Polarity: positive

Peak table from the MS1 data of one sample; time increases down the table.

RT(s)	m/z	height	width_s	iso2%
920	637.603	2.1e1	5	-
920	694.632	1.8e1	5	-
920	102.095	1.2e1	16	-
920	597.464	1.2e1	3	-
921	115.970	4.9e1	5	-
921	610.589	4.1e1	6	-
921	633.569	3.2e1	11	-
921	577.499	3.0e1	4	-
921	658.581	2.5e1	6	-
921	449.230	1.2e1	4	-
921	524.477	5.6e1	7	-
921	535.472	2.1e1	3	-
922	546.466	4.3e1	11	-
922	568.545	3.9e1	4	-
922	575.497	2.7e1	5	-
922	506.438	2.3e1	5	-
922	570.453	1.6e1	4	-
922	113.519	1.5e1	15	-
922	668.551	1.5e1	4	-
922	592.536	5.8e1	5	-
922	618.537	5.0e1	3	-
922	636.602	4.8e1	12	-
922	604.545	4.3e1	6	-
922	660.592	3.6e1	5	-
922	142.997	3.3e1	4	-
922	537.482	2.9e1	5	-
922	482.447	2.7e1	9	-
922	215.126	1.8e1	7	-
922	718.667	1.4e1	4	-
923	563.494	2.7e1	6	-
923	146.983	2.6e1	4	-
923	625.625	1.7e1	5	-
923	154.968	1.1e1	3	-
923	608.575	5.8e1	5	-
923	554.527	5.3e1	14	-
923	624.598	4.1e1	8	-
923	663.587	2.1e1	4	-
923	715.138	1.7e1	5	-
923	301.123	1.2e1	5	-
923	696.681	8.1e0	7	-
